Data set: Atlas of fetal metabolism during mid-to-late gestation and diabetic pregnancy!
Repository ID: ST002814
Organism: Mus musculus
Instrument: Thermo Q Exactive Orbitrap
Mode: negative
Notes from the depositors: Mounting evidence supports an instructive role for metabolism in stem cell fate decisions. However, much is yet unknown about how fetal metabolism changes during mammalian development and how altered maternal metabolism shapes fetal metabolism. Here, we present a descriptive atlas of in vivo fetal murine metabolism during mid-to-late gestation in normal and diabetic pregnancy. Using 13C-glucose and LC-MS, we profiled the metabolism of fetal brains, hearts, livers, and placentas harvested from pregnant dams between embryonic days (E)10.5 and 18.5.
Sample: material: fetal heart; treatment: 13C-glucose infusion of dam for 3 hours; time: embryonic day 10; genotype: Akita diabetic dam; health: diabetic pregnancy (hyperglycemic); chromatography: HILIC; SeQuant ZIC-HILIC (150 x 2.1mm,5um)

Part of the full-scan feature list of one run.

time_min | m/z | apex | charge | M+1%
10.29 | 371.538 | 3.6e4 | - | -
10.29 | 154.014 | 3.3e4 | - | -
10.29 | 233.030 | 2.1e4 | - | -
10.29 | 390.981 | 1.9e4 | - | -
10.29 | 198.991 | 1.8e4 | - | -
10.29 | 279.036 | 1.8e4 | - | -
10.29 | 249.015 | 1.8e4 | - | -
10.29 | 250.948 | 1.5e4 | - | -
10.29 | 178.014 | 1.3e4 | - | -
10.29 | 170.009 | 1.2e4 | - | -
10.35 | 156.004 | 2.0e5 | - | -
10.35 | 182.955 | 1.1e5 | - | -
10.35 | 236.023 | 9.2e4 | - | -
10.35 | 112.014 | 6.0e4 | - | -
10.35 | 313.004 | 4.2e4 | - | -
10.35 | 234.004 | 3.9e4 | - | -
10.35 | 230.929 | 3.8e4 | - | -
10.35 | 254.982 | 3.8e4 | - | -
10.35 | 175.998 | 3.7e4 | - | -
10.35 | 182.977 | 3.1e4 | - | -
10.35 | 298.963 | 2.4e4 | - | -
10.35 | 374.951 | 2.4e4 | - | -
10.35 | 274.981 | 1.7e4 | - | -
10.35 | 444.033 | 1.3e4 | - | -
10.41 | 353.004 | 1.9e5 | - | -
10.41 | 731.102 | 1.9e5 | 1 | 27
10.41 | 208.946 | 1.7e5 | - | -
10.41 | 89.009 | 9.8e4 | - | -
10.41 | 556.145 | 8.3e4 | 1 | 48
10.41 | 306.067 | 7.3e4 | - | -
10.41 | 94.992 | 5.4e4 | - | -
10.41 | 88.965 | 4.7e4 | - | -
10.41 | 649.096 | 4.5e4 | - | -
10.41 | 753.084 | 4.3e4 | - | -
10.41 | 655.109 | 4.2e4 | - | -
10.41 | 112.987 | 4.1e4 | - | -
10.41 | 667.064 | 3.9e4 | - | -
10.41 | 602.089 | 3.4e4 | - | -
10.41 | 562.165 | 3.3e4 | - | -
10.41 | 198.015 | 3.3e4 | - | -
10.41 | 747.071 | 3.1e4 | - | -
10.41 | 558.151 | 3.0e4 | - | -
10.41 | 154.025 | 2.8e4 | - | -
10.41 | 205.159 | 2.0e4 | - | -
10.41 | 306.911 | 2.0e4 | - | -
10.41 | 78.792 | 1.7e4 | - | -
10.46 | 169.984 | 3.3e5 | - | -
10.46 | 110.969 | 2.9e5 | - | -
10.46 | 270.939 | 2.0e5 | - | -
10.46 | 287.953 | 1.8e5 | - | -
10.46 | 209.975 | 1.6e5 | - | -
10.46 | 220.939 | 1.4e5 | - | -
10.46 | 366.927 | 1.4e5 | - | -
10.46 | 588.075 | 1.4e5 | 1 | 26
10.46 | 228.921 | 1.4e5 | - | -
10.46 | 256.970 | 9.9e4 | - | -
10.46 | 289.949 | 7.7e4 | - | -
10.46 | 306.924 | 7.2e4 | - | -
10.46 | 610.113 | 6.9e4 | - | -
10.46 | 300.076 | 6.7e4 | - | -
10.46 | 348.916 | 6.2e4 | - | -
10.46 | 829.078 | 6.0e4 | - | -
10.46 | 290.947 | 5.9e4 | - | -
10.46 | 128.967 | 5.8e4 | - | -
10.46 | 132.994 | 5.7e4 | - | -
10.46 | 144.944 | 5.6e4 | - | -
10.46 | 150.961 | 5.0e4 | - | -
10.46 | 269.943 | 5.0e4 | - | -
10.46 | 365.930 | 3.8e4 | - | -
10.46 | 281.052 | 3.7e4 | - | -
10.46 | 138.987 | 3.6e4 | - | -
10.46 | 178.982 | 3.5e4 | - | -
10.46 | 211.971 | 3.5e4 | - | -
10.46 | 244.952 | 3.4e4 | - | -
10.46 | 559.155 | 3.4e4 | - | -
10.46 | 286.924 | 3.0e4 | - | -
10.46 | 184.954 | 2.7e4 | - | -
10.46 | 328.906 | 2.6e4 | - | -
10.46 | 212.969 | 2.4e4 | - | -
10.46 | 99.988 | 2.2e4 | - | -
10.46 | 246.932 | 2.1e4 | - | -
10.46 | 150.987 | 1.9e4 | - | -
10.46 | 278.032 | 1.8e4 | - | -
10.46 | 271.939 | 1.7e4 | - | -
10.51 | 88.964 | 1.1e5 | - | -
10.51 | 368.968 | 7.9e4 | - | -
10.51 | 88.989 | 7.8e4 | - | -
10.51 | 298.917 | 6.3e4 | - | -
10.51 | 88.975 | 5.3e4 | - | -
10.51 | 328.896 | 4.1e4 | - | -
10.51 | 198.004 | 3.9e4 | - | -
10.51 | 224.911 | 3.6e4 | - | -
10.51 | 246.062 | 3.6e4 | - | -
10.51 | 88.981 | 3.3e4 | - | -
10.51 | 554.123 | 2.8e4 | - | -
10.51 | 203.056 | 2.8e4 | - | -
10.51 | 465.982 | 1.9e4 | - | -
10.57 | 208.937 | 2.9e5 | - | -
10.57 | 267.953 | 2.3e5 | - | -
10.57 | 176.926 | 9.3e4 | - | -
10.57 | 88.978 | 7.9e4 | - | -
10.57 | 88.996 | 7.0e4 | - | -
10.57 | 261.073 | 5.3e4 | - | -
10.57 | 170.993 | 5.1e4 | - | -
10.57 | 99.008 | 4.1e4 | - | -
10.57 | 328.886 | 3.4e4 | - | -
10.57 | 773.198 | 2.9e4 | - | -
10.57 | 204.998 | 2.6e4 | - | -
10.57 | 203.019 | 1.9e4 | - | -
10.57 | 233.067 | 1.5e4 | - | -
10.63 | 236.938 | 2.0e5 | - | -
10.63 | 194.896 | 1.3e5 | - | -
10.63 | 254.904 | 1.2e5 | - | -
10.63 | 96.949 | 1.1e5 | - | -
10.63 | 194.998 | 1.0e5 | - | -
10.63 | 298.954 | 9.3e4 | - | -
10.63 | 96.984 | 8.7e4 | - | -
10.63 | 194.964 | 6.6e4 | - | -
10.63 | 96.972 | 6.0e4 | - | -
10.63 | 194.939 | 4.8e4 | - | -
10.63 | 96.954 | 4.0e4 | - | -
10.63 | 282.953 | 3.9e4 | - | -
10.63 | 186.955 | 3.4e4 | - | -
10.63 | 412.853 | 3.2e4 | - | -
10.63 | 247.057 | 3.2e4 | - | -
10.63 | 427.996 | 3.1e4 | - | -
10.63 | 120.937 | 1.6e4 | - | -
10.63 | 128.071 | 1.6e4 | - | -
10.63 | 170.081 | 1.6e4 | - | -
10.63 | 180.981 | 1.6e4 | - | -
10.63 | 261.150 | 1.4e4 | - | -
10.63 | 184.995 | 1.4e4 | - | -
10.63 | 310.043 | 1.4e4 | - | -
10.63 | 404.044 | 1.4e4 | - | -
10.68 | 195.926 | 3.3e5 | - | -
10.68 | 336.859 | 2.3e5 | - | -
10.68 | 232.883 | 1.5e5 | - | -
10.68 | 308.048 | 1.4e5 | - | -
10.68 | 176.916 | 1.3e5 | - | -
10.68 | 218.905 | 1.3e5 | - | -
10.68 | 254.894 | 1.1e5 | - | -
10.68 | 97.958 | 9.9e4 | - | -
10.68 | 330.842 | 9.3e4 | - | -
10.68 | 406.015 | 7.8e4 | - | -
10.68 | 152.917 | 7.4e4 | - | -
10.68 | 196.885 | 7.0e4 | - | -
10.68 | 330.851 | 6.3e4 | - | -
10.68 | 580.928 | 6.2e4 | - | -
10.68 | 314.864 | 6.1e4 | - | -
10.68 | 316.872 | 5.1e4 | - | -
10.68 | 352.833 | 4.9e4 | - | -
10.68 | 232.874 | 4.4e4 | - | -
10.68 | 184.952 | 3.7e4 | - | -
10.68 | 434.837 | 3.3e4 | - | -
10.68 | 603.955 | 3.0e4 | - | -
10.68 | 338.854 | 3.0e4 | - | -
10.68 | 236.884 | 2.8e4 | - | -
10.68 | 700.880 | 2.6e4 | - | -
10.68 | 273.002 | 2.3e4 | - | -
10.68 | 218.913 | 2.3e4 | - | -
10.68 | 217.908 | 2.2e4 | - | -
10.68 | 129.999 | 2.1e4 | - | -
10.68 | 238.879 | 1.6e4 | - | -
10.68 | 356.888 | 1.4e4 | - | -
10.73 | 504.929 | 1.9e5 | 1 | 35
10.73 | 194.854 | 1.2e5 | - | -
10.73 | 96.933 | 1.0e5 | - | -
10.73 | 485.971 | 9.3e4 | 1 | 51
10.73 | 96.948 | 9.3e4 | - | -
10.73 | 336.868 | 7.4e4 | - | -
10.73 | 238.891 | 7.2e4 | - | -
10.73 | 131.034 | 6.6e4 | - | -
10.73 | 314.886 | 5.9e4 | - | -
10.73 | 183.031 | 5.4e4 | - | -
10.73 | 134.915 | 5.3e4 | - | -
10.73 | 602.911 | 5.1e4 | - | -
10.73 | 136.939 | 4.2e4 | - | -
10.73 | 296.922 | 3.6e4 | - | -
10.73 | 218.944 | 3.4e4 | - | -
10.73 | 96.952 | 3.2e4 | - | -
10.73 | 254.866 | 3.2e4 | - | -
10.73 | 136.952 | 3.2e4 | - | -
10.73 | 184.969 | 2.7e4 | - | -
10.73 | 374.899 | 2.6e4 | - | -
10.73 | 366.026 | 2.6e4 | - | -
10.73 | 306.998 | 2.4e4 | - | -
10.73 | 507.939 | 2.4e4 | - | -
10.73 | 180.942 | 2.2e4 | - | -
10.73 | 260.873 | 2.1e4 | - | -
10.73 | 254.856 | 2.0e4 | - | -
10.73 | 395.088 | 1.7e4 | - | -
10.73 | 196.940 | 1.7e4 | - | -
10.73 | 316.880 | 1.5e4 | - | -
10.73 | 226.954 | 1.4e4 | - | -
10.73 | 171.019 | 1.2e4 | - | -
10.73 | 256.900 | 1.2e4 | - | -
10.79 | 216.918 | 2.1e5 | - | -
10.79 | 288.987 | 2.1e5 | - | -
10.79 | 130.022 | 2.0e5 | - | -
10.79 | 85.028 | 1.3e5 | - | -
10.79 | 251.962 | 1.3e5 | 2 | 29
10.79 | 442.017 | 1.2e5 | 1 | 21
10.79 | 182.988 | 1.1e5 | - | -
10.79 | 182.897 | 1.1e5 | - | -
10.79 | 158.934 | 9.7e4 | - | -
10.79 | 176.019 | 8.8e4 | - | -
10.79 | 131.025 | 7.9e4 | - | -
10.79 | 272.914 | 6.8e4 | - | -
10.79 | 402.995 | 6.3e4 | - | -
10.79 | 254.991 | 6.0e4 | - | -
10.79 | 238.901 | 5.9e4 | - | -
10.79 | 158.009 | 4.3e4 | - | -
10.79 | 487.977 | 4.1e4 | - | -
10.79 | 282.029 | 3.5e4 | - | -
10.79 | 184.894 | 3.4e4 | - | -
10.79 | 86.024 | 3.0e4 | - | -
10.79 | 526.910 | 2.5e4 | - | -
10.79 | 166.998 | 2.4e4 | - | -
10.79 | 176.932 | 2.3e4 | - | -
10.79 | 86.032 | 2.2e4 | - | -
10.79 | 285.039 | 2.2e4 | - | -
10.79 | 175.936 | 2.1e4 | - | -
10.79 | 294.896 | 1.8e4 | - | -
10.79 | 94.955 | 1.5e4 | - | -
10.79 | 358.850 | 1.5e4 | - | -
10.84 | 111.008 | 2.4e5 | - | -
10.84 | 270.925 | 2.0e5 | - | -
10.84 | 187.024 | 1.2e5 | - | -
10.84 | 182.955 | 1.1e5 | - | -
10.84 | 182.936 | 1.1e5 | - | -
10.84 | 252.915 | 7.3e4 | - | -
10.84 | 348.903 | 6.5e4 | - | -
10.84 | 314.896 | 6.3e4 | - | -
10.84 | 112.011 | 5.2e4 | - | -
10.84 | 336.878 | 3.7e4 | - | -
10.84 | 192.909 | 3.0e4 | - | -
10.84 | 190.949 | 2.5e4 | - | -
10.84 | 272.922 | 2.4e4 | - | -
10.84 | 224.906 | 2.3e4 | - | -
10.84 | 520.907 | 2.1e4 | - | -
10.84 | 624.889 | 2.1e4 | - | -
10.84 | 125.023 | 2.0e4 | - | -
10.84 | 352.843 | 1.9e4 | - | -
10.84 | 260.883 | 1.9e4 | - | -
10.84 | 174.908 | 1.9e4 | - | -
10.84 | 330.030 | 1.8e4 | - | -
10.84 | 163.014 | 1.8e4 | - | -
10.84 | 212.989 | 1.7e4 | - | -
10.84 | 267.055 | 1.6e4 | - | -
10.84 | 77.013 | 1.4e4 | - | -
10.84 | 131.070 | 1.3e4 | - | -
10.90 | 194.029 | 1.6e5 | 1 | 20
10.90 | 189.040 | 9.7e4 | - | -
10.90 | 294.993 | 8.3e4 | - | -
10.90 | 372.971 | 7.1e4 | - | -
10.90 | 237.025 | 5.5e4 | - | -
10.90 | 224.020 | 3.1e4 | - | -
10.90 | 213.001 | 2.8e4 | - | -
10.90 | 297.046 | 2.7e4 | - | -
10.90 | 254.875 | 2.6e4 | - | -
10.90 | 293.997 | 2.2e4 | - | -
10.90 | 231.000 | 1.8e4 | - | -
10.90 | 417.235 | 1.7e4 | - | -
10.90 | 415.955 | 1.4e4 | - | -
10.95 | 209.009 | 3.0e5 | 1 | 9
10.95 | 136.014 | 1.0e5 | - | -
10.95 | 155.009 | 7.6e4 | - | -
10.95 | 191.046 | 4.9e4 | - | -
10.95 | 262.057 | 4.2e4 | - | -
10.95 | 219.051 | 4.2e4 | - | -
10.95 | 190.998 | 3.0e4 | - | -
10.95 | 189.124 | 2.5e4 | - | -
10.95 | 354.061 | 2.4e4 | - | -
11.01 | 604.070 | 5.9e4 | 1 | 41
11.01 | 157.013 | 5.3e4 | - | -
11.01 | 207.014 | 4.7e4 | - | -
11.01 | 182.948 | 3.7e4 | - | -
11.01 | 184.990 | 3.4e4 | - | -
11.01 | 190.992 | 3.2e4 | - | -
11.01 | 191.049 | 2.9e4 | - | -
11.01 | 154.014 | 2.5e4 | - | -
11.01 | 181.014 | 2.0e4 | - | -
11.01 | 262.953 | 1.9e4 | - | -
11.01 | 191.089 | 1.9e4 | - | -
11.01 | 140.071 | 1.7e4 | - | -
11.01 | 232.902 | 1.5e4 | - | -
11.01 | 155.020 | 1.3e4 | - | -
11.07 | 194.946 | 2.3e5 | - | -
11.07 | 174.946 | 2.3e5 | - | -
11.07 | 131.082 | 1.9e5 | 1 | 7
11.07 | 338.989 | 1.6e5 | 1 | 26
11.07 | 252.924 | 8.5e4 | - | -
11.07 | 176.935 | 7.3e4 | - | -
11.07 | 254.913 | 6.7e4 | - | -
11.07 | 251.041 | 5.0e4 | - | -
11.07 | 204.015 | 3.8e4 | - | -
11.07 | 345.009 | 3.0e4 | - | -
11.07 | 234.914 | 2.9e4 | - | -
11.07 | 217.035 | 2.7e4 | - | -
11.07 | 276.895 | 2.4e4 | - | -
11.07 | 214.939 | 2.0e4 | - | -
11.07 | 312.892 | 1.7e4 | - | -
11.07 | 171.076 | 1.6e4 | - | -
11.07 | 215.019 | 1.5e4 | - | -
11.07 | 173.045 | 1.5e4 | - | -
11.07 | 205.050 | 1.4e4 | - | -
11.07 | 189.073 | 1.4e4 | - | -
11.07 | 250.011 | 1.3e4 | - | -
11.07 | 168.990 | 1.2e4 | - | -
11.07 | 227.070 | 1.2e4 | - | -
11.07 | 134.017 | 1.2e4 | - | -
11.12 | 183.004 | 2.5e5 | - | -
11.12 | 139.014 | 2.1e5 | - | -
11.12 | 481.977 | 1.7e5 | 1 | 14
11.12 | 118.950 | 1.5e5 | - | -
11.12 | 216.928 | 1.5e5 | - | -
11.12 | 205.035 | 1.4e5 | 1 | 9
11.12 | 136.961 | 9.2e4 | - | -
11.12 | 341.999 | 6.7e4 | - | -
11.12 | 251.470 | 4.8e4 | - | -
11.12 | 286.013 | 4.5e4 | - | -
11.12 | 238.910 | 4.4e4 | - | -
11.12 | 154.965 | 4.0e4 | - | -
11.12 | 195.992 | 3.9e4 | - | -
11.12 | 184.987 | 3.9e4 | - | -
11.12 | 305.048 | 2.9e4 | - | -
11.12 | 336.888 | 2.7e4 | - | -
11.12 | 330.902 | 2.5e4 | - | -
11.12 | 96.979 | 2.1e4 | - | -
11.12 | 292.924 | 1.9e4 | - | -
11.12 | 348.912 | 1.6e4 | - | -
11.12 | 267.036 | 1.6e4 | - | -
11.12 | 273.024 | 1.5e4 | - | -
11.12 | 175.946 | 1.3e4 | - | -
11.12 | 406.035 | 1.3e4 | - | -
11.12 | 234.926 | 1.3e4 | - | -
11.12 | 310.979 | 1.3e4 | - | -
11.18 | 304.079 | 1.6e5 | - | -
11.18 | 139.998 | 1.6e5 | - | -
11.18 | 308.058 | 1.1e5 | 1 | 9
11.18 | 180.951 | 4.1e4 | - | -
11.18 | 203.019 | 3.8e4 | - | -
11.18 | 314.906 | 3.5e4 | - | -
11.18 | 174.917 | 2.7e4 | - | -
11.18 | 177.003 | 2.7e4 | - | -
11.18 | 235.953 | 2.6e4 | - | -
11.18 | 150.970 | 2.5e4 | - | -
11.18 | 503.961 | 2.3e4 | - | -
11.18 | 360.971 | 2.3e4 | - | -
11.18 | 402.056 | 2.0e4 | - | -
11.18 | 428.017 | 1.9e4 | - | -
11.18 | 234.004 | 1.7e4 | - | -
11.18 | 187.120 | 1.7e4 | - | -
11.18 | 312.903 | 1.4e4 | - | -
11.18 | 179.009 | 1.3e4 | - | -
11.24 | 224.915 | 7.7e4 | - | -
11.24 | 220.899 | 3.2e4 | - | -
11.24 | 258.892 | 3.0e4 | - | -
11.24 | 503.945 | 2.6e4 | - | -
11.24 | 143.034 | 2.0e4 | - | -
11.30 | 152.926 | 7.2e4 | - | -
11.30 | 73.028 | 4.5e4 | - | -
11.30 | 260.892 | 3.6e4 | - | -
11.30 | 167.943 | 2.1e4 | - | -
11.30 | 94.970 | 1.7e4 | - | -
11.30 | 182.941 | 1.6e4 | - | -
11.30 | 216.981 | 1.3e4 | - | -
11.30 | 272.019 | 1.3e4 | - | -
11.36 | 304.061 | 8.2e4 | - | -
11.36 | 422.088 | 7.7e4 | - | -
11.36 | 159.113 | 3.6e4 | - | -
11.36 | 223.024 | 2.6e4 | - | -
11.36 | 166.965 | 2.4e4 | - | -
11.36 | 240.890 | 2.3e4 | - | -
11.36 | 279.073 | 2.0e4 | - | -
11.36 | 134.924 | 2.0e4 | - | -
11.36 | 247.046 | 1.6e4 | - | -
11.36 | 316.889 | 1.5e4 | - | -
11.36 | 184.927 | 1.4e4 | - | -
11.41 | 464.098 | 1.8e5 | 1 | 35
11.41 | 158.943 | 1.4e5 | - | -
11.41 | 467.108 | 1.0e5 | 1 | 22
11.41 | 192.919 | 6.7e4 | - | -
11.41 | 222.915 | 5.5e4 | - | -
11.41 | 189.004 | 3.8e4 | - | -
11.41 | 180.957 | 3.5e4 | - | -
11.41 | 486.080 | 2.5e4 | - | -
11.41 | 236.921 | 2.2e4 | - | -
11.41 | 264.908 | 2.1e4 | - | -
11.41 | 307.995 | 1.8e4 | - | -
11.41 | 280.873 | 1.6e4 | - | -
11.41 | 180.004 | 1.5e4 | - | -
11.41 | 307.080 | 1.4e4 | - | -
11.41 | 358.888 | 1.3e4 | - | -
11.41 | 244.906 | 1.3e4 | - | -
11.41 | 294.868 | 1.3e4 | - | -
11.48 | 198.015 | 1.1e5 | - | -
11.48 | 116.982 | 1.0e5 | - | -
11.48 | 136.949 | 5.7e4 | - | -
11.48 | 176.941 | 5.1e4 | - | -
